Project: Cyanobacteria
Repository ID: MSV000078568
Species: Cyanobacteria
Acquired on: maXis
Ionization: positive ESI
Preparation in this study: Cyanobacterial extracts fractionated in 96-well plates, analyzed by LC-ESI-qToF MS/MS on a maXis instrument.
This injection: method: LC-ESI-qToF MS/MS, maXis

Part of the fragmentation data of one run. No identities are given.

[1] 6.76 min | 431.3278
429.3148;58
428.2399;64
404.6588;49
399.2971;50
391.2076;41
378.1694;56
375.2459;41
373.2360;44
360.2245;46
357.2510;57
348.8652;56
346.1205;48
345.2400;41
341.1227;57
335.6872;56
332.1494;50
331.7144;51
300.2624;42
293.1439;45
289.1444;57
287.1606;56
250.1164;42
248.1315;54
247.1358;99
245.1080;55
238.9469;49
226.9523;52
215.0589;42
208.1013;51
207.0998;85
206.2455;54
204.1107;45
185.0213;45
178.0963;100
167.0631;58
110.0349;50

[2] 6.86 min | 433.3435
431.3835;4
431.2763;100
431.2102;4
431.1606;4
430.3851;4
430.2604;4
429.1571;5
417.1991;4
407.8556;4
399.2481;12
397.0860;5
365.1929;4
356.8478;4
353.2574;4
331.1832;6
329.1753;6
327.1895;4
326.1537;5
323.2209;5
321.2253;4
320.2230;4
311.2977;4
294.9355;4
293.1544;4
289.1419;16
287.1570;4
280.9648;5
275.1683;4
265.1967;4
261.9083;5
247.1705;5
226.9561;7
167.0665;6
165.0900;4
158.9635;6
99.0031;4

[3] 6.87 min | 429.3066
416.1025;63
402.9240;43
401.2761;48
373.7100;49
369.0779;46
367.8709;54
364.2581;69
362.8847;46
351.3079;52
349.1861;52
347.2545;52
329.2370;62
329.1756;43
325.2129;51
323.1923;67
321.2207;43
317.2050;43
312.2979;63
311.2938;100
287.1587;46
261.0524;50
233.1511;43
226.9550;98
217.1564;46
208.9003;44
193.0863;49
184.1294;49
167.0704;50
162.0997;69
159.1145;50
155.1483;60
147.1159;48
145.0884;55
144.8944;48
133.1202;50
126.0359;73

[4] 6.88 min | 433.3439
431.2767;100
430.3806;11
430.2724;7
400.0650;6
399.2492;10
369.7774;7
368.7909;7
365.9040;7
362.2251;6
357.2361;8
347.1764;7
346.6872;7
336.8841;8
331.8522;8
331.1849;15
329.1934;7
301.1414;9
289.1368;13
288.1709;9
287.1622;7
275.3034;6
275.0691;7
263.1299;7
261.9854;7
247.1292;7
238.1571;8
237.1418;8
233.1205;7
232.9291;8
230.1255;7
226.9506;16
207.1371;10
207.1000;7
194.0440;6
176.1579;9

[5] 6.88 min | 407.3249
405.2591;71
405.2029;74
405.1674;45
381.1975;51
377.2723;54
373.2329;58
368.9935;64
365.2154;59
362.8882;64
349.1887;44
345.1447;44
342.2409;58
318.1999;48
310.1974;44
305.1680;66
305.1124;43
281.2281;42
281.1647;44
250.1164;59
246.9482;43
240.1264;41
227.1530;66
223.1347;100
221.1238;66
209.1273;46
181.0829;98
169.0686;42
164.0764;48
163.0966;55
163.0763;57
155.0293;41
140.8535;50
135.9612;46
129.0741;60

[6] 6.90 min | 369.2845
366.2994;62
354.0798;100
346.8645;83
339.2396;80
335.2130;62
327.6927;73
324.3336;58
321.0880;72
311.7583;68
295.1945;80
288.9310;58
271.1327;62
269.1574;60
265.1895;82
258.2751;62
249.0913;68
245.1221;85
245.0940;92
232.9227;67
224.1279;67
213.1196;73
198.9639;88
183.2014;75
177.0859;60
175.1134;80
173.0892;75
167.9216;80

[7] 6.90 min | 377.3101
375.2469;100
375.1785;30
374.2296;20
363.2592;31
323.9503;40
302.1406;33
298.1763;36
291.9524;33
291.1166;31
287.2019;27
279.1959;33
261.1869;28
256.9982;23
242.9308;36
237.0802;38
233.1201;32
225.1299;39
220.0773;37
217.1295;33
213.1196;30
211.0160;28
207.1234;46
203.1139;27
199.1435;39
196.0863;33
181.0990;27
161.1279;67
161.1002;36
152.0654;39
146.1085;47
130.0727;36
129.0129;33
119.0843;29

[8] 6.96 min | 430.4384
428.7753;24
428.2234;24
428.0340;23
427.3550;21
410.1085;31
397.2362;22
373.1951;26
367.2563;24
362.9256;15
346.2463;22
341.1684;47
339.1649;25
330.1743;27
329.1735;100
317.2083;16
312.2951;19
311.2923;49
289.1404;21
287.8399;21
274.1523;24
255.1226;22
236.7313;21
233.8440;28
233.1113;23
216.1340;29
193.9857;26
185.1187;31
173.1313;25
168.0765;21
167.0662;56
158.0840;26
121.0992;35

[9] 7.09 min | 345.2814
343.2721;62
343.2126;58
343.1830;55
329.2462;100
315.2252;72
314.1874;72
302.2204;57
302.1477;74
301.2195;74
300.1666;75
299.2029;55
281.1978;97
274.2181;55
273.2305;69
261.1484;68
257.2116;69
253.7387;62
239.1775;72
237.1293;72
230.2612;57
217.1516;55
198.1033;71
185.0943;54
175.1320;71
163.1499;65
159.1213;82
156.0938;54
137.0621;83
133.0466;82

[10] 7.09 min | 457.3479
457.3425;100
455.2625;77
396.9783;53
394.2278;47
374.2635;55
371.2517;57
356.1164;88
345.2620;95
337.1760;49
336.0079;60
321.1168;63
318.1890;63
315.1571;40
308.6641;49
210.1095;69
192.9727;47
180.0800;83
157.0873;72
155.0366;52
137.9170;52

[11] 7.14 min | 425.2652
425.2602;100
423.3051;33
423.2439;81
423.2061;56
409.2310;42
375.1577;39
369.2422;39
365.1850;69
357.1499;42
355.1259;39
336.2200;49
325.2107;47
307.0830;47
291.0460;41
288.9158;29
283.8605;39
265.1517;37
215.8740;37
173.1289;47
165.0516;41
136.0797;51
132.9894;39
129.0177;49

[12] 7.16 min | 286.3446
284.3297;100
284.2892;43
275.0627;20
268.2969;20
260.9914;19
257.1929;23
257.1482;25
246.1143;18
241.1682;30
230.1046;19
227.9035;24
223.1554;21
222.1756;21
207.1411;19
198.0029;19
152.1001;22
129.9642;24
127.0724;22
105.0704;20
92.1070;18
58.9513;17

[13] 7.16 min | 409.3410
407.2751;43
407.2380;32
393.1743;18
389.1760;17
375.2080;16
371.1703;24
345.2774;16
327.1751;17
317.1646;17
306.1702;17
306.1215;17
305.2031;19
305.1747;18
300.0870;20
280.8848;27
277.1457;16
267.1607;23
263.1238;18
257.1450;19
251.1278;18
242.9438;19
241.0865;18
227.1652;22
224.9216;18
224.1348;17
223.1306;100
212.9895;21
197.1386;27
187.1468;17
175.0638;17
155.0170;19
148.1144;16

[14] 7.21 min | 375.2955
373.2344;100
373.1786;21
372.2514;17
361.2790;21
347.8662;24
343.1580;21
329.2429;19
322.1554;24
319.2655;24
313.0776;30
305.1714;25
291.1713;21
290.6826;22
284.0782;24
279.1996;23
252.0649;21
247.1734;38
240.9070;21
227.9183;30
225.0466;24
220.1779;29
213.1577;27
213.1228;28
209.1532;21
199.1101;24
197.0881;29
185.1003;30
173.1313;29
156.8854;24
131.0847;21
119.0866;28
109.0997;29
104.0875;22

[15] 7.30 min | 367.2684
356.0792;56
353.2874;43
353.0743;51
353.0182;57
346.2321;100
329.1711;41
328.2522;41
327.2255;40
325.2102;44
318.9355;59
301.2083;42
287.3207;42
286.1348;48
278.1736;52
275.1949;43
236.9032;60
215.0330;51
197.0214;44
191.1008;43
173.2128;42
171.1215;38
158.9234;39
145.1101;71
142.0701;42
135.0788;39
108.0860;39
93.0682;38

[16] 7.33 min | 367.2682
365.3184;50
365.2766;57
365.2147;68
365.1511;68
346.2060;54
342.1418;55
331.2691;47
325.2120;47
310.6639;46
306.6857;79
298.9088;43
296.0540;51
292.0721;51
288.9148;47
288.7863;58
286.3164;57
285.1863;49
274.9175;100
271.8973;58
263.9054;55
259.2104;54
240.7591;54
231.9889;62
227.9967;66
222.9771;59
191.0403;64
189.0571;58
165.1335;68
149.0943;59
147.1169;66
107.0829;58
101.0568;61

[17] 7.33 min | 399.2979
397.2327;100
390.7516;39
381.2368;27
369.2391;33
335.1045;28
331.2112;32
330.2378;28
315.1323;25
301.2117;29
295.1542;33
287.1453;54
286.3097;31
276.1098;32
275.1049;21
251.8662;33
235.0766;27
229.0998;31
177.0810;30
141.0875;40
135.0788;29
119.0867;27

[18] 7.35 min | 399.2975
399.3033;100
381.2018;20
379.1223;20
379.0255;20
377.7289;18
369.2330;30
361.2188;23
358.1622;18
343.2026;23
342.2117;17
340.1976;20
331.9141;17
330.1438;22
325.1160;17
322.8990;16
315.9928;17
297.2020;19
287.3206;17
286.3006;19
275.1035;31
271.1563;17
262.9190;21
243.9465;19
235.0755;23
231.0795;53
230.1227;21
229.1157;23
215.1700;22
203.1030;19
199.1328;17
195.0961;17
194.0691;24
152.1418;16
152.0363;20
142.9989;20
135.0094;17

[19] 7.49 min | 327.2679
325.2254;72
325.1634;59
317.7502;52
310.1702;70
303.1735;55
300.7256;49
286.3121;100
286.2800;58
285.2877;54
282.2776;59
281.1872;52
278.1276;49
265.1842;69
256.2115;49
229.1222;54
214.9195;87
212.9580;70
174.1387;80
173.1424;62
159.1144;51
157.1003;56
157.0355;58
149.0995;56
107.0831;59
105.0707;68
69.1032;66

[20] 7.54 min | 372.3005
370.2414;57
369.2770;69
369.2269;71
367.1242;60
358.8525;78
356.0724;62
329.8266;83
295.2268;76
293.1347;72
277.1828;83
275.1987;64
264.1582;67
263.2115;90
263.1599;84
258.2764;93
231.2022;72
214.1066;84
193.1615;62
186.9268;84
158.9614;66
149.0971;88
92.8842;100

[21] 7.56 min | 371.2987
369.2386;100
368.2267;22
367.7878;24
363.2153;27
357.8241;25
357.6698;22
341.1936;20
339.2815;22
335.0579;27
329.2460;22
328.2275;51
327.1685;22
321.2464;27
321.1750;27
293.2130;27
288.0941;20
275.2039;25
265.2296;20
259.1628;20
257.2062;20
237.1915;27
237.0782;22
218.1021;20
215.0246;20
201.9764;23
198.9058;23
197.9948;24
191.0159;20
166.0787;26
159.1137;39
158.1070;22
146.1019;21
145.1127;27
121.0996;22
120.0901;25
109.1042;24

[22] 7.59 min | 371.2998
369.4380;23
369.3882;45
369.2396;100
327.0821;24
324.1666;26
316.0535;28
313.2158;20
311.9599;29
311.1892;25
306.8918;20
291.7088;19
281.2355;26
270.9209;26
255.2378;25
227.0396;20
197.0971;22
196.8960;23
189.1340;18
155.1065;28
143.0900;21

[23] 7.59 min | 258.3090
256.2636;100
256.2305;8
251.9330;6
241.2785;5
235.1000;6
228.8270;8
217.0219;9
215.1237;7
209.7960;6
202.9956;6
202.0951;7
188.9863;15
187.0056;6
173.1292;7
171.1243;8
149.0727;9
147.1113;6
142.0584;8
140.9223;7
111.1170;8
105.0706;8

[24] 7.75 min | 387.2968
385.2660;14
385.2306;8
370.2400;7
369.2393;19
367.2593;6
333.1840;8
329.2477;10
328.8940;6
300.1694;20
299.1613;100
298.6822;6
290.1756;9
288.1591;6
287.1587;11
284.7025;6
275.1571;8
274.1724;6
259.1605;14
258.1583;69
256.0612;8
255.1641;6
240.1882;6
222.1221;6
221.1136;11
218.1236;10
217.1183;41
210.1531;7
207.1639;8
204.1081;6
199.7734;7
181.1097;7
181.0789;6
159.0845;6
159.0387;6
143.0869;7
83.0562;7

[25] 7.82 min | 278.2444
276.1060;14
263.1328;11
260.2071;12
259.2002;12
257.1094;14
256.1277;18
245.0193;11
238.1015;11
235.1601;13
226.7960;16
222.1277;14
219.1721;13
213.9222;30
210.8976;12
199.0060;13
189.0950;13
181.0853;12
173.1364;18
168.0893;15
167.0886;12
166.0863;39
164.1425;15
153.0682;18
152.0664;12
151.1443;17
151.0627;100
150.9095;15
150.0542;14
150.0260;15
149.1304;13
147.0842;14
134.0721;17

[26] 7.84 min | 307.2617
305.2472;100
305.1628;64
304.2960;14
299.0533;15
287.2324;43
281.1012;16
269.2262;13
262.8490;13
259.2411;65
258.9057;12
251.2473;16
243.2102;23
241.1479;17
219.0939;16
208.0783;13
207.2124;14
206.1625;12
189.1854;16
187.1111;18
185.1187;15
181.1149;17
180.1735;16
177.1656;18
173.1287;13
151.1444;15
149.1327;13
147.1205;16
147.0867;20
145.0930;12
139.1113;17
135.0498;14
131.0847;22
124.1176;14
123.1176;12
121.0989;35
109.1039;12

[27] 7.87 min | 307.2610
305.3143;33
305.2442;69
305.1661;57
292.1198;22
291.0868;23
290.8933;23
265.1514;27
262.1821;24
261.2519;40
260.2428;36
259.2433;100
251.2130;22
251.1342;26
220.7987;22
218.8663;23
210.9587;23
206.1657;24
198.9897;22
191.8470;33
187.1441;23
181.1205;21
171.0200;21
169.0895;25
165.0875;23
163.1477;20
161.1385;25
159.0865;34
157.0986;23
153.1252;26
149.1332;37
139.1585;23
137.0889;20
135.1135;23
127.1105;20
125.0973;20
123.1156;28

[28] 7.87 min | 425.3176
423.3067;38
411.2462;58
406.2139;45
395.2682;55
387.1533;58
381.1786;49
361.8659;49
357.2478;56
353.2350;49
345.2257;45
344.8746;48
344.2282;61
327.2304;51
327.1913;35
325.2274;57
313.1731;49
312.8527;53
308.8849;57
296.1841;48
288.9225;100
274.9473;52
265.9944;48
220.9356;64
174.1384;80
150.9759;60
123.0913;48

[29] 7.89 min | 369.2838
367.2253;32
352.3197;41
348.1306;40
331.8456;38
331.1682;34
328.1083;39
327.2319;100
321.1676;36
319.2627;38
301.2120;48
297.8751;37
297.2298;40
286.1821;36
286.1417;36
282.9096;37
281.2520;34
253.1249;34
232.9266;47
227.1085;37
217.1156;37
213.8530;55
189.1202;40
173.1239;38
90.9782;51

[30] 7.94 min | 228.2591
226.2186;41
220.1222;55
210.2225;100
209.1161;60
205.0616;43
203.1400;46
198.1121;41
170.9966;39
163.9419;41
147.9740;39
141.9539;45

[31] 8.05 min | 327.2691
325.2056;88
298.9875;72
286.2953;79
285.2728;65
285.2291;67
283.2064;89
282.1425;65
272.0605;81
267.2633;70
265.2023;75
251.1491;82
247.8804;77
239.0479;77
237.8834;72
229.1331;72
219.0658;61
206.9858;89
200.9868;67
199.1069;70
195.0177;65
169.9906;72
160.0889;72
150.1380;77
145.1014;100
144.0783;89
117.0992;70

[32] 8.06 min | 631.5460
612.3539;7
603.3373;6
597.6423;7
507.3987;8
495.1170;6
492.8836;7
471.3072;7
430.9095;7
424.8968;9
401.2550;6
399.2407;7
362.9219;5
347.1719;7
345.2404;18
331.2247;6
329.2342;6
329.1241;6
328.2293;19
327.2301;100
327.1417;8
325.2091;6
325.1330;8
303.1997;10
288.9223;6
281.1374;7
277.1382;7
250.1474;8
243.2067;6
227.0685;7
226.9524;6
220.9399;6

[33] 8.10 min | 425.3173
413.1881;47
410.7770;44
407.2037;47
384.1966;67
359.2615;53
345.2525;86
339.9899;43
328.2259;51
327.2335;68
288.9211;100
282.9553;46
252.1655;51
227.0925;49
223.0953;62
173.0970;51
122.0511;51

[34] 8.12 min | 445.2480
443.3284;100
443.2240;38
442.2482;48
429.0925;37
426.7165;90
421.0999;42
401.1708;44
387.6999;46
382.1487;54
377.2634;41
375.8232;45
374.1818;45
362.9514;40
353.2447;49
345.2311;65
326.8930;45
313.0661;43
293.1226;53
255.0837;40
243.9393;78
227.1133;62
226.9454;40
211.0995;43
188.0999;54
174.0536;55
163.0047;46
158.9653;48

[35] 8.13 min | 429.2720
427.3086;29
427.2773;54
426.7042;45
426.2754;58
426.2196;30
380.2180;27
365.1610;34
328.2291;33
327.2260;30
311.2907;29
308.0938;31
252.1463;29
251.1457;31
233.1076;42
226.9481;28
224.1007;42
204.1044;33
193.0749;100
158.9628;59
144.0018;30
112.0727;31
105.0700;27
61.9835;31

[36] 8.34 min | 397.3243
395.2599;100
395.0436;29
394.8298;36
394.2545;24
352.1445;52
343.2477;60
340.1397;46
335.6847;36
288.9225;36
284.8950;40
283.0809;36
262.9175;39
257.2003;44
255.1207;39
248.0800;33
240.0660;40
229.0385;52
223.1714;41
209.0509;34
207.1057;31
183.1141;43
166.1564;45
132.9883;36
121.0633;52

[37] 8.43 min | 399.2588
397.3144;68
397.2720;99
394.6509;56
389.3601;53
377.7865;51
367.2183;78
365.0937;54
339.9368;51
321.2953;69
288.9145;62
286.2387;75
283.2605;59
262.9298;56
261.1486;72
248.1222;71
241.1264;66
234.0419;69
219.0941;100
210.0866;56
191.1336;68
178.1203;54
165.1665;71
157.0974;69
110.0934;78

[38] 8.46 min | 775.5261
401.2088;10
400.2142;19
399.2110;100
156.1374;2

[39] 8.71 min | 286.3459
284.2936;85
278.7063;45
271.7611;38
268.3083;49
253.0977;48
247.8671;44
242.2387;35
238.8718;47
220.9369;100
191.1436;33
179.0553;55
172.8060;41

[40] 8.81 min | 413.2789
411.2964;67
392.1826;92
371.1647;95
351.2874;65
349.1835;65
323.8383;62
301.2093;73
247.0535;67
243.0045;58
218.9240;77
201.1670;83
184.0690;60
172.1058;95
156.9845;100
154.9394;65
145.1044;80
116.0548;93
